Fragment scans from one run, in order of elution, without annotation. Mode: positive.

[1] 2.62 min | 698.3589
#m/z | intensité
59.0624 | 28
525.1857 | 25
526.1871 | 63
581.2460 | 45
582.2214 | 58
582.2484 | 187
637.2857 | 34
637.3095 | 70
638.1682 | 49
638.3044 | 999
639.3091 | 55
656.1832 | 22
698.3567 | 397

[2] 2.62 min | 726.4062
#m/z | intensité
88.1127 | 179
89.1171 | 50
581.2457 | 15
582.2509 | 17
637.3054 | 38
638.3030 | 120
639.3189 | 20
655.3248 | 10
656.7803 | 53
660.2570 | 12
660.3027 | 18
666.2923 | 10
696.3083 | 27
726.4084 | 999

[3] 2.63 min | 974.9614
#m/z | intensité
581.2415 | 131
582.2416 | 24
637.3033 | 999
638.3073 | 173
639.3088 | 128
640.3157 | 59
641.3124 | 23
654.3275 | 180
655.3258 | 40
656.3399 | 22
659.2850 | 650
660.2875 | 35
966.4448 | 55
974.9584 | 846

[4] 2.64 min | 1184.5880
#m/z | intensité
119.0855 | 32
397.2009 | 49
411.1788 | 28
531.2728 | 999
548.2979 | 130
637.3041 | 66
654.3309 | 24
1184.5939 | 402

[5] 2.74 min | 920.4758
#m/z | intensité
119.0849 | 75
397.1942 | 83
531.2725 | 866
532.2739 | 953
533.2801 | 203
549.3064 | 163
581.2347 | 236
582.2443 | 143
637.2985 | 999
638.3079 | 895
639.3104 | 283
654.3364 | 225
655.3174 | 114
655.3466 | 88

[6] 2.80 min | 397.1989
#m/z | intensité
59.0640 | 37
107.0797 | 33
119.0858 | 999
133.0610 | 172
135.0822 | 93
256.9604 | 307
263.1293 | 190

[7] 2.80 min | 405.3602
#m/z | intensité
59.0628 | 999
69.0721 | 211
129.0563 | 193
149.0212 | 104
198.9770 | 199
285.1187 | 286
323.0037 | 457
344.9856 | 315
345.1848 | 315
388.1878 | 501

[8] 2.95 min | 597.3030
#m/z | intensité
59.0628 | 99
219.1781 | 16
319.2193 | 11
403.2063 | 29
455.1329 | 105
476.9698 | 10
537.2798 | 290
562.4894 | 17
579.4346 | 7
579.4838 | 22
597.3069 | 999

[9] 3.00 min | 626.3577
#m/z | intensité
88.1128 | 206
307.2277 | 8
431.3778 | 11
432.3962 | 7
516.2686 | 10
516.2925 | 7
530.1045 | 9
539.2493 | 8
539.3837 | 8
566.3799 | 12
609.2882 | 28
609.4057 | 14
624.3552 | 11
626.3577 | 999

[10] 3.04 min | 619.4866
#m/z | intensité
88.1134 | 155
89.0727 | 6
89.1161 | 24
119.0838 | 13
205.1308 | 11
339.2499 | 120
531.2710 | 37
532.2830 | 15
617.5188 | 11
619.4874 | 999

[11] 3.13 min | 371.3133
#m/z | intensité
59.0625 | 579
71.0912 | 125
88.1133 | 139
129.0597 | 253
138.1373 | 87
253.2934 | 118
267.0050 | 444
294.2056 | 170
329.2395 | 179
330.2427 | 999
354.2511 | 186
354.3376 | 163
354.3560 | 140
355.0671 | 407

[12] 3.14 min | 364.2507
#m/z | intensité
71.0845 | 65
96.0878 | 64
97.1023 | 43
151.0948 | 45
253.2556 | 64
254.2490 | 46
255.2573 | 257
273.2686 | 60
323.2249 | 414
327.2789 | 119
329.2957 | 999
341.2343 | 240
346.2999 | 41
347.3039 | 817

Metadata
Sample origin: Homo sapiens
Sample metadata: material: subretinal fluid; clinical group: control
Study: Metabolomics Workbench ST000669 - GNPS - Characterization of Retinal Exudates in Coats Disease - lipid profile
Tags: Metabolomics Workbench, ST000669, MS analysis
